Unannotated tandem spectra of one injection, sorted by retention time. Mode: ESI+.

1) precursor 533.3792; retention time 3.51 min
mz_values = [533.3799, 531.3923, 529.5135, 363.9854, 363.1660, 331.1424, 251.0503, 175.1363, 173.0911, 167.0992]
intensity_values = [100, 11, 5, 5, 12, 6, 5, 6, 7, 7]

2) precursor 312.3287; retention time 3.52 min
mz_values = [312.3279, 310.1720, 223.1281, 169.1991, 168.0341, 165.1321]
intensity_values = [100, 9, 10, 13, 14, 5]

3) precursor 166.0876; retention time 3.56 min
mz_values = [149.0637, 148.0881, 125.0692, 124.0831, 106.1418, 85.0416]
intensity_values = [9, 8, 15, 100, 7, 20]

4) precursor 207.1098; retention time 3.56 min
mz_values = [189.1066, 167.0968, 166.0974, 165.1125, 163.0446, 148.0859, 125.0750, 124.0849, 104.0456]
intensity_values = [12, 7, 31, 100, 12, 7, 9, 3, 7]

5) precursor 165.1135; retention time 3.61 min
mz_values = [148.0893, 124.0894, 80.9437]
intensity_values = [22, 100, 14]

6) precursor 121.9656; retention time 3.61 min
mz_values = [122.0946, 122.0650, 121.9658, 121.0734]
intensity_values = [74, 100, 19, 7]

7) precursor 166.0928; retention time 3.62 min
mz_values = [166.0965, 148.0899, 125.0833, 124.0879, 120.0820, 108.0616, 85.0416]
intensity_values = [100, 2, 3, 15, 2, 2, 2]

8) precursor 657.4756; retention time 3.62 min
mz_values = [657.4683, 638.4586, 617.4517, 469.3694, 309.0827, 252.1818, 190.1615, 166.0932, 102.0617, 99.0771]
intensity_values = [100, 23, 26, 23, 27, 19, 24, 22, 32, 20]

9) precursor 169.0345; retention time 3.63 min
mz_values = [169.0377, 151.0118, 150.0660]
intensity_values = [100, 51, 84]

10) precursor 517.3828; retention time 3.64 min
mz_values = [517.3850, 501.4281, 477.3094, 354.1716, 294.1124, 235.1216, 234.1142, 233.1163, 189.1633, 185.1166]
intensity_values = [100, 7, 7, 9, 13, 10, 17, 73, 7, 9]

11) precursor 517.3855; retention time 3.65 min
mz_values = [517.3870, 507.5580, 479.3362, 372.1848, 261.2050, 252.2029, 251.1199, 233.1214, 231.1030, 208.9022]
intensity_values = [100, 6, 6, 8, 6, 7, 6, 35, 8, 6]

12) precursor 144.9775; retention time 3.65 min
mz_values = [144.9809, 131.9633, 129.0248, 121.9656, 104.0451, 103.9575, 87.0125]
intensity_values = [60, 10, 23, 100, 29, 44, 13]

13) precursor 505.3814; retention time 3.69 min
mz_values = [505.3855, 503.2845, 502.2291, 488.1433, 469.4375, 380.2040, 350.0766, 169.0347, 125.0951, 118.0849]
intensity_values = [100, 17, 13, 15, 17, 11, 16, 18, 40, 16]

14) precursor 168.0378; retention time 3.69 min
mz_values = [168.0381, 151.0087, 149.1089, 126.0750, 124.0866]
intensity_values = [100, 54, 19, 38, 54]

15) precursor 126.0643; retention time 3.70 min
mz_values = [126.0658, 84.0406]
intensity_values = [100, 7]

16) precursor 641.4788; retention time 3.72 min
mz_values = [641.4764, 639.4564, 638.3969, 425.3318, 414.3857, 309.1730, 211.0927, 178.1368, 118.0938, 117.0908]
intensity_values = [100, 11, 10, 11, 8, 12, 12, 12, 12, 17]

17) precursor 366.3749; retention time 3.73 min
mz_values = [366.3731, 325.1039, 320.9164, 285.2975, 284.2944, 272.9844, 254.8719, 223.0929]
intensity_values = [100, 6, 6, 26, 28, 7, 9, 6]

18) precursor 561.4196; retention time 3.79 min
mz_values = [561.4167, 559.5025, 559.4073, 392.7919, 355.1453, 256.9685, 226.9962, 190.0175, 125.0679, 83.0620]
intensity_values = [100, 5, 9, 6, 5, 4, 5, 6, 4, 8]

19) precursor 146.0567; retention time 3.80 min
mz_values = [146.0593, 129.0323, 123.9635, 122.9627, 122.0631, 121.9665, 105.9508, 104.0463, 103.9552]
intensity_values = [46, 9, 24, 17, 4, 100, 11, 35, 15]

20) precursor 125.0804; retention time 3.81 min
mz_values = [125.0821, 123.0451]
intensity_values = [100, 3]

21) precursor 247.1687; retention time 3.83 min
mz_values = [247.1705, 207.1196, 204.1453, 189.1119, 187.0925, 165.1173, 125.0898, 124.0867]
intensity_values = [45, 12, 17, 15, 12, 16, 29, 100]

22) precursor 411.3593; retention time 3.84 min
mz_values = [411.3596, 409.2132, 409.0894, 375.2265, 351.2213, 233.0858, 221.1141, 168.0376, 142.9424, 95.0839]
intensity_values = [100, 10, 11, 9, 9, 14, 11, 11, 15, 20]

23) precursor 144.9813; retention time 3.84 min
mz_values = [144.9808, 131.9631, 121.9668, 104.0479, 103.9572, 103.0501]
intensity_values = [66, 25, 100, 13, 14, 14]

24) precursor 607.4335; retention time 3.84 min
mz_values = [607.4407, 605.5138, 605.4286, 605.3423, 389.3106, 358.7633, 221.1342, 197.0846, 157.1234, 114.0669]
intensity_values = [100, 13, 25, 15, 10, 10, 9, 10, 11, 11]

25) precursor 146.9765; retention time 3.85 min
mz_values = [133.9632, 130.0277, 124.9657, 124.0007, 123.9636, 121.9742, 107.0579, 105.0486, 104.0450]
intensity_values = [26, 20, 12, 5, 100, 17, 14, 23, 56]

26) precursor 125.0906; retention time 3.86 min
mz_values = [123.0945, 109.0400, 83.0610]
intensity_values = [53, 100, 53]

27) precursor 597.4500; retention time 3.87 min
mz_values = [412.3552, 411.3637, 411.3111, 335.9455, 317.1682, 228.0385, 191.0967, 186.0486, 166.0759, 163.1497]
intensity_values = [22, 100, 12, 13, 18, 14, 17, 12, 21, 13]

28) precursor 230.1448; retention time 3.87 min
mz_values = [230.1417, 201.9715, 190.1037, 181.9782, 149.0742, 75.0526]
intensity_values = [100, 25, 23, 20, 23, 19]

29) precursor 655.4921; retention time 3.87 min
mz_values = [655.4888, 412.3630, 411.3607, 241.1092, 238.1030, 225.1030, 173.1142, 117.0936, 107.9655, 99.0863]
intensity_values = [12, 24, 100, 16, 10, 9, 9, 30, 13, 11]

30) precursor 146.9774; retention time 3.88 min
mz_values = [146.9784, 133.9572, 132.9672, 130.0237, 123.9645, 105.9545, 104.1354, 104.0424]
intensity_values = [100, 11, 7, 20, 22, 18, 3, 18]

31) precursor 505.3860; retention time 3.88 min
mz_values = [505.3859, 503.3262, 309.0320, 233.0227, 223.9126, 215.9130, 174.0911, 165.0616, 139.0875, 118.0901]
intensity_values = [100, 8, 7, 8, 8, 12, 13, 13, 7, 11]

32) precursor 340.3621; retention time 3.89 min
mz_values = [340.3579, 327.0978, 319.3829, 310.1669, 303.0629, 296.1505, 132.9899]
intensity_values = [100, 4, 3, 8, 17, 16, 12]

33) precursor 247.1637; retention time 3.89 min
mz_values = [247.1627, 245.1076, 231.0831, 230.1302, 206.1429, 165.1050, 145.9312, 125.0905, 124.0866]
intensity_values = [36, 10, 6, 6, 13, 9, 6, 25, 100]

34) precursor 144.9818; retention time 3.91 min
mz_values = [144.9807, 131.9603, 121.9655, 86.0295, 85.0388]
intensity_values = [100, 32, 94, 7, 8]

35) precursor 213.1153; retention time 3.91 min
mz_values = [213.1122, 195.1219, 195.0120, 189.0095, 152.0003, 114.1098]
intensity_values = [100, 18, 28, 13, 9, 21]

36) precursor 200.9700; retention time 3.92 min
mz_values = [200.9683, 193.0074, 177.9650, 177.9446, 161.1095, 107.0491, 106.0674, 94.0643]
intensity_values = [100, 16, 11, 13, 11, 14, 10, 13]

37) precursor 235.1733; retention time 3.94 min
mz_values = [206.0992, 86.0964]
intensity_values = [34, 100]

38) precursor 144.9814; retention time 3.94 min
mz_values = [144.9818, 131.9637, 121.9666, 104.0442, 103.9561, 85.0421]
intensity_values = [100, 9, 57, 13, 14, 10]

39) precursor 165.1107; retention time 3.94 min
mz_values = [165.1124, 149.0853, 148.0870, 147.9096, 124.0860, 83.0594]
intensity_values = [100, 10, 35, 6, 33, 12]

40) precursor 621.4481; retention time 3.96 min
mz_values = [621.4471, 539.9968, 477.9816, 475.9856, 413.9732, 393.9678, 351.9657, 288.9324, 229.9284, 115.0779]
intensity_values = [100, 9, 6, 4, 5, 5, 4, 4, 5, 4]

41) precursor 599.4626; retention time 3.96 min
mz_values = [413.3677, 412.3674, 411.3625, 331.2887, 317.1720, 228.1521, 217.1579, 205.2062, 183.1276, 112.0861]
intensity_values = [10, 26, 100, 3, 8, 3, 3, 3, 4, 3]

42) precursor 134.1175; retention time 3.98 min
mz_values = [134.1162, 123.9599, 94.0278, 87.1028]
intensity_values = [100, 25, 9, 19]

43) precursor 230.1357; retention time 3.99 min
mz_values = [230.1378, 171.0764, 162.8971, 149.0632, 121.9573]
intensity_values = [100, 20, 7, 10, 7]

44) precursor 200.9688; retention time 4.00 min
mz_values = [177.9703, 177.9507, 176.9821, 175.9972, 162.0047, 159.9489, 155.9748, 137.9612, 107.0491, 104.0489]
intensity_values = [51, 48, 54, 72, 47, 54, 42, 100, 44, 37]

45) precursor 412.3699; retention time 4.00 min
mz_values = [412.3680, 392.3143, 345.0550, 148.0544]
intensity_values = [100, 44, 34, 44]

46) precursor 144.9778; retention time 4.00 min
mz_values = [144.9812, 122.9731, 121.9666, 100.1085]
intensity_values = [100, 2, 61, 4]

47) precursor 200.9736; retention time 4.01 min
mz_values = [200.9706, 182.9695, 177.9611, 174.8859, 173.0975, 156.1658, 155.9721, 132.9599, 114.9431, 107.0501]
intensity_values = [100, 15, 11, 17, 19, 21, 36, 51, 12, 25]

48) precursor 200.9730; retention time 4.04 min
mz_values = [200.9735, 191.9743, 177.9530, 159.9432, 158.9876, 156.9786, 155.9765, 128.9223, 114.9462]
intensity_values = [100, 7, 5, 12, 6, 11, 9, 3, 5]

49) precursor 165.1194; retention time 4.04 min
mz_values = [148.0874, 124.0861, 108.0572, 107.0625]
intensity_values = [100, 97, 12, 27]

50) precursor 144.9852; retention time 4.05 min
mz_values = [131.9622, 122.9696, 121.9651, 104.0449, 103.9524, 102.0659, 85.0402]
intensity_values = [4, 9, 100, 16, 6, 9, 10]

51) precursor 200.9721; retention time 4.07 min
mz_values = [200.9724, 177.9606, 169.9416, 156.9832, 147.0930, 110.1048, 84.9301]
intensity_values = [100, 7, 12, 35, 9, 12, 13]

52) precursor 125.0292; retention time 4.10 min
mz_values = [125.1077, 125.0837, 125.0358, 124.1375, 124.0888, 124.0392, 123.9641]
intensity_values = [2, 21, 6, 1, 100, 12, 2]

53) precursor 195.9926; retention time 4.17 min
mz_values = [192.0407, 190.9863, 172.9775, 167.9738, 155.9706, 131.9439, 110.9716]
intensity_values = [4, 45, 100, 15, 23, 27, 21]

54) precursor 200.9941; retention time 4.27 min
mz_values = [196.9680, 178.9774, 178.9504, 177.9817, 159.9718, 158.9807, 138.9613, 132.9667, 115.9774, 112.9641]
intensity_values = [79, 38, 22, 49, 100, 26, 38, 53, 41, 29]

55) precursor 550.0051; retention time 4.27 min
mz_values = [509.9939, 433.9432, 368.7797, 301.9280, 250.9210, 202.9653, 134.9651, 117.9604, 115.9618, 95.0114]
intensity_values = [48, 43, 54, 40, 46, 46, 47, 54, 100, 42]

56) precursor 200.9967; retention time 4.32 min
mz_values = [196.9645, 195.9826, 178.9712, 177.9803, 159.9708, 158.9594, 151.9902, 128.9498, 117.9157, 116.9763]
intensity_values = [10, 13, 42, 100, 31, 10, 13, 20, 11, 15]

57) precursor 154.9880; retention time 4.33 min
mz_values = [149.9794, 131.9735, 120.9566, 117.9561, 113.9682, 111.9725, 109.9719, 109.0992]
intensity_values = [5, 100, 28, 22, 33, 34, 24, 29]

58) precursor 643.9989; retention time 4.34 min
mz_values = [580.1279, 568.2222, 486.1672, 470.0894, 366.9234, 356.8605, 318.7578, 221.1378, 202.9773, 87.0412]
intensity_values = [53, 52, 88, 65, 61, 52, 100, 64, 79, 57]

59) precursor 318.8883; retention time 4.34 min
mz_values = [297.8639, 295.8717, 294.8780, 274.8537, 273.8504, 272.8575, 253.9745, 245.8573, 236.8316, 213.8638]
intensity_values = [27, 76, 20, 47, 38, 100, 20, 28, 44, 19]

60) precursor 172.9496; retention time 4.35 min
mz_values = [169.9465, 167.9524, 157.9745, 149.9392, 132.9669, 131.9273, 123.9470, 90.9023]
intensity_values = [24, 27, 11, 100, 11, 48, 11, 13]

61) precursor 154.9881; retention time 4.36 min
mz_values = [154.9895, 149.9857, 144.9897, 133.9862, 131.9755, 117.9305, 113.9628, 107.0489, 92.9675]
intensity_values = [12, 12, 13, 7, 100, 10, 25, 8, 5]

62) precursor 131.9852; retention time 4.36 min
mz_values = [118.9646, 117.9612, 116.9705, 115.9631, 113.9633, 112.0180, 100.0153, 90.9018, 89.9643, 86.0957]
intensity_values = [19, 19, 28, 20, 100, 42, 31, 54, 30, 50]

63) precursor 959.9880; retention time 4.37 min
mz_values = [885.2244, 857.9992, 730.5778, 721.3323, 653.8633, 448.7922, 296.9608, 294.9857, 260.0151, 189.8750]
intensity_values = [65, 52, 79, 100, 65, 60, 70, 78, 69, 62]

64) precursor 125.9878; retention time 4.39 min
mz_values = [118.9676, 116.9739, 115.9651, 115.9384, 113.9638, 106.9570, 98.9618, 84.9580, 83.9553]
intensity_values = [17, 100, 21, 19, 14, 21, 13, 24, 14]

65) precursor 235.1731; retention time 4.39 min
mz_values = [235.1769, 217.1045, 212.9637, 209.8946, 194.9456, 192.9460, 176.9718, 175.9466, 171.9414, 86.0963]
intensity_values = [100, 9, 10, 9, 7, 19, 8, 12, 8, 11]

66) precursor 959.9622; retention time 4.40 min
mz_values = [959.9653, 919.9915, 610.6260, 447.2339, 358.8942, 346.9059, 345.0199, 331.8579, 310.0429, 188.0431]
intensity_values = [100, 11, 12, 12, 9, 14, 10, 14, 9, 16]

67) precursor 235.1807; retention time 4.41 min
mz_values = [235.1779, 229.9956, 213.9231, 210.9593, 207.0573, 207.0126, 195.9354, 193.9368, 192.9554, 86.0959]
intensity_values = [100, 16, 10, 32, 14, 10, 13, 15, 11, 15]

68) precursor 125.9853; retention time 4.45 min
mz_values = [125.9861, 117.9404, 110.9751, 103.9545, 102.9700, 84.9602]
intensity_values = [19, 10, 12, 8, 19, 100]

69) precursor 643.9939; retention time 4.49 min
mz_values = [555.7647, 554.7784, 542.8558, 313.2083, 308.9012, 307.7959, 282.9190, 274.8235, 253.9882, 150.9353]
intensity_values = [100, 33, 42, 73, 78, 33, 30, 79, 90, 49]

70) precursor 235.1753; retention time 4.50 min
mz_values = [235.1781, 212.9973, 212.9479, 210.9592, 200.0342, 193.0091, 192.9508, 117.9971, 99.9845, 86.0980]
intensity_values = [100, 5, 4, 6, 4, 8, 9, 12, 8, 30]

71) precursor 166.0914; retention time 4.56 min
mz_values = [166.0942, 162.0092, 149.0124, 143.9948, 125.9854, 124.0883, 120.9783, 102.9687, 84.9596]
intensity_values = [100, 48, 11, 85, 19, 30, 21, 15, 55]

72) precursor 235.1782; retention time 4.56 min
mz_values = [235.1776, 229.9855, 211.9568, 210.9434, 206.9762, 199.0296, 194.9799, 192.9482, 134.9074, 86.0979]
intensity_values = [100, 5, 10, 5, 5, 4, 10, 4, 5, 21]

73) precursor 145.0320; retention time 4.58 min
mz_values = [145.0322, 122.0190, 121.9668, 117.9830, 103.0838, 85.9331, 84.9608]
intensity_values = [20, 100, 23, 27, 5, 6, 18]

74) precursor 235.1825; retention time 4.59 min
mz_values = [235.1812, 229.9974, 217.1170, 210.9585, 154.0137, 149.9361, 140.9987, 125.0937, 116.0018, 86.0968]
intensity_values = [100, 5, 7, 15, 6, 7, 8, 5, 7, 15]

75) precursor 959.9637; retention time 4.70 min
mz_values = [959.9641, 842.8898, 839.8607, 680.6061, 665.0944, 623.0650, 587.8254, 498.9585, 443.1653, 348.9411]
intensity_values = [100, 13, 14, 24, 22, 14, 11, 15, 13, 17]

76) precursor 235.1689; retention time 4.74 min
mz_values = [217.1067, 212.9543, 211.9690, 211.9572, 193.9456, 192.9538, 170.9538, 162.9341, 111.0444, 86.0978]
intensity_values = [68, 45, 62, 47, 47, 61, 100, 64, 58, 68]

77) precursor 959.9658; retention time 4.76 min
mz_values = [959.9661, 941.0049, 939.6124, 691.9976, 658.6398, 530.6571, 400.7373, 377.3409, 334.8722, 125.0304]
intensity_values = [100, 12, 12, 14, 29, 13, 13, 15, 16, 17]

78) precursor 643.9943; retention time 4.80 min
mz_values = [627.2145, 602.0237, 601.8603, 524.6646, 479.3088, 474.9597, 460.0085, 406.8309, 383.9141, 260.0103]
intensity_values = [65, 65, 54, 70, 100, 57, 44, 78, 89, 48]

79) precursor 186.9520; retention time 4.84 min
mz_values = [181.9531, 181.0052, 169.0816, 163.9376, 163.1213, 159.0067, 144.9699, 141.9802, 128.9832, 113.9647]
intensity_values = [100, 24, 18, 21, 25, 25, 17, 14, 18, 25]

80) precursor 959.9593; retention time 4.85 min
mz_values = [959.9719, 957.9972, 897.7136, 818.7966, 686.2963, 568.7942, 550.5854, 519.9979, 483.0648, 232.9264]
intensity_values = [100, 32, 13, 11, 8, 10, 17, 13, 13, 9]

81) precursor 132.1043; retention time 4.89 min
mz_values = [128.0521, 122.0185, 116.1396, 113.9627, 108.9095, 98.0187, 86.0940]
intensity_values = [33, 78, 47, 53, 46, 100, 51]

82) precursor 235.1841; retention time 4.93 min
mz_values = [235.1814, 214.9919, 212.9490, 209.0296, 205.9404, 188.9968, 175.9843, 168.9229, 167.9359, 86.0946]
intensity_values = [100, 5, 10, 5, 2, 7, 8, 6, 10, 7]

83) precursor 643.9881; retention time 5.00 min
mz_values = [622.8030, 602.0201, 524.2778, 466.4377, 432.9457, 412.8777, 293.9306, 262.8164, 232.9239, 185.9465]
intensity_values = [55, 24, 39, 100, 55, 28, 40, 72, 64, 41]

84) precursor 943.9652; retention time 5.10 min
mz_values = [836.6318, 790.0035, 746.6167, 670.9123, 622.0303, 590.6078, 482.7607, 471.0883, 389.7491, 381.0793]
intensity_values = [70, 55, 55, 91, 81, 100, 72, 49, 91, 72]

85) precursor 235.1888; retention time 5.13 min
mz_values = [228.9596, 210.9559, 189.0336, 173.0749, 86.0973]
intensity_values = [48, 64, 57, 40, 100]

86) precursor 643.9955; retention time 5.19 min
mz_values = [623.7338, 359.2413, 254.9762]
intensity_values = [66, 100, 66]

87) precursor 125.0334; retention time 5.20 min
mz_values = [125.0761, 125.0320, 124.0869, 124.0331]
intensity_values = [20, 100, 29, 14]

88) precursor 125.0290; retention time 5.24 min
mz_values = [102.9795, 102.9638, 84.9597]
intensity_values = [29, 75, 100]

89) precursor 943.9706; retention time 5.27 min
mz_values = [929.6005, 890.4255, 783.8436, 743.7473, 723.7204, 671.9911, 577.0821, 542.8146, 505.6936, 430.8925]
intensity_values = [33, 64, 53, 56, 100, 39, 59, 64, 58, 56]

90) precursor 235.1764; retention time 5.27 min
mz_values = [235.1795, 231.9355, 219.1194, 212.9651, 195.9336, 192.9375, 173.0841, 170.9485, 87.1002, 86.0941]
intensity_values = [100, 8, 7, 9, 6, 6, 6, 7, 8, 17]

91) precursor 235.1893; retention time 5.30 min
mz_values = [213.9304, 190.9890, 86.0957]
intensity_values = [100, 62, 85]

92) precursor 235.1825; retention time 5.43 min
mz_values = [235.1803, 231.9393, 217.1025, 99.9863, 86.0959]
intensity_values = [100, 11, 8, 3, 17]

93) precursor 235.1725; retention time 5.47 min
mz_values = [202.9486, 194.0861, 87.0983, 86.0965]
intensity_values = [21, 25, 25, 100]

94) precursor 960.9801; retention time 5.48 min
mz_values = [960.9686, 957.9653, 782.6176, 765.6680, 662.8995, 644.2715, 406.9077, 391.3450, 356.9194, 223.1067]
intensity_values = [100, 33, 21, 45, 21, 22, 37, 36, 42, 39]

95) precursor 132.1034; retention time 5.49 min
mz_values = [132.1012, 116.0003, 86.0942]
intensity_values = [100, 21, 46]

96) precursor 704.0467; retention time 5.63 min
mz_values = [685.9576, 678.6366, 645.0206, 644.0009, 642.1262, 549.9770, 527.9699, 384.0837, 351.9050, 340.7342]
intensity_values = [8, 11, 32, 100, 11, 8, 9, 10, 11, 8]

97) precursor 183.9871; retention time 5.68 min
mz_values = [166.0921, 165.1285, 160.9727, 159.9667, 141.9572, 131.9716, 118.9408, 114.9595, 101.0240, 97.9682]
intensity_values = [18, 13, 42, 100, 59, 40, 14, 13, 16, 33]

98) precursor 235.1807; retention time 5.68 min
mz_values = [235.1780, 231.9328, 209.0077, 86.0955]
intensity_values = [100, 7, 13, 16]

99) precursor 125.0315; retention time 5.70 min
mz_values = [125.0315, 120.9853, 116.0021, 105.1121, 102.9683, 102.0216, 84.9613, 78.9973]
intensity_values = [100, 11, 11, 3, 10, 22, 39, 3]

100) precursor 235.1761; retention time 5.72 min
mz_values = [235.1787, 217.1098, 212.9613, 206.9824, 192.9581, 178.9926, 86.0976]
intensity_values = [100, 4, 10, 3, 5, 10, 16]

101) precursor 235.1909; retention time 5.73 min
mz_values = [216.9389, 192.9314, 154.9245, 86.0983]
intensity_values = [52, 69, 100, 81]

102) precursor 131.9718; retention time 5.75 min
mz_values = [98.9843, 88.0109, 86.0958]
intensity_values = [56, 19, 100]

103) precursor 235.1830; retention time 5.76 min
mz_values = [235.1806, 219.0971, 160.0604, 138.0921, 86.0985]
intensity_values = [100, 5, 9, 8, 8]

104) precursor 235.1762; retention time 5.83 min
mz_values = [231.0390, 230.0009, 193.0288, 86.0979, 86.0562]
intensity_values = [48, 43, 34, 100, 38]

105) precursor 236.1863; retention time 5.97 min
mz_values = [236.1899, 229.9478, 224.9827, 212.9563, 211.9396, 193.1214, 86.0970]
intensity_values = [80, 43, 22, 17, 33, 25, 100]

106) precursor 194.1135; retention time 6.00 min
mz_values = [177.1096, 171.0463]
intensity_values = [100, 91]

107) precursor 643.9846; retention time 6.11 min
mz_values = [624.5908, 601.1151, 570.3016, 557.9859, 542.8931, 394.8827, 391.0139, 333.9569]
intensity_values = [27, 33, 28, 37, 22, 27, 37, 100]

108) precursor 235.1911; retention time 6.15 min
mz_values = [230.0018, 169.0489, 149.0694, 86.8636, 86.0974]
intensity_values = [99, 78, 85, 16, 100]

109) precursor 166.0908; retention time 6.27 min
mz_values = [125.9788, 121.0880, 120.0741]
intensity_values = [80, 96, 100]

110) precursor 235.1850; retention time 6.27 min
mz_values = [229.9418, 200.1297, 199.1214, 172.9870, 132.9933, 119.0027, 86.0973]
intensity_values = [32, 22, 6, 29, 19, 30, 100]

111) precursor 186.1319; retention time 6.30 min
mz_values = [181.1234, 167.1015, 165.0140, 164.1142, 163.1125, 159.0072, 145.1052, 116.9697, 108.0520, 107.0467]
intensity_values = [37, 17, 25, 58, 100, 40, 8, 32, 39, 39]

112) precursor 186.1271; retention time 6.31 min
mz_values = [186.1286, 181.1233, 167.1017, 164.1254, 163.1119, 162.9314, 118.9658, 115.9995, 107.0517, 79.0233]
intensity_values = [68, 16, 9, 17, 100, 8, 9, 10, 10, 9]

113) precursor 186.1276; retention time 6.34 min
mz_values = [186.1310, 181.1248, 164.1194, 164.1037, 163.1152, 145.1037, 127.0890, 97.0636, 79.0235]
intensity_values = [33, 46, 6, 4, 100, 17, 5, 5, 11]

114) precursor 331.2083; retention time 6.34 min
mz_values = [331.2081, 329.1440, 315.1847, 299.0474, 249.0293, 241.8965, 214.1218, 208.1385, 191.0217]
intensity_values = [100, 9, 16, 14, 18, 14, 12, 19, 14]

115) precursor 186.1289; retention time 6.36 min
mz_values = [186.1315, 182.1226, 181.1281, 164.1112, 163.1163, 145.1030, 135.0837, 127.0882, 121.0639, 113.0243]
intensity_values = [68, 11, 28, 11, 100, 36, 15, 13, 10, 11]

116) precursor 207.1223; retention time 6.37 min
mz_values = [207.1259, 166.1198, 166.0933, 165.1137, 148.0993, 124.0870]
intensity_values = [100, 7, 16, 21, 8, 2]

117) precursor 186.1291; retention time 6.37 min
mz_values = [186.1284, 182.1274, 181.1232, 163.1168, 161.1006, 145.1029, 126.9369, 98.9768, 93.0379, 79.0048]
intensity_values = [87, 16, 27, 100, 8, 14, 7, 11, 9, 4]

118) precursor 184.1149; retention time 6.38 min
mz_values = [184.1139, 179.1094, 162.1026, 161.9643, 161.0974, 159.9684, 155.9789, 143.0873, 131.9730, 97.9680]
intensity_values = [100, 19, 15, 7, 60, 17, 7, 17, 7, 9]

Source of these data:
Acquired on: maXis
Study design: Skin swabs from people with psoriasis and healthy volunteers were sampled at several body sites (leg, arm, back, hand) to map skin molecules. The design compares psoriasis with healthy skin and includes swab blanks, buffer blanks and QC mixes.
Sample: run type: blank
Data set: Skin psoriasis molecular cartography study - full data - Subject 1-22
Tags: Skin, Psoriasis
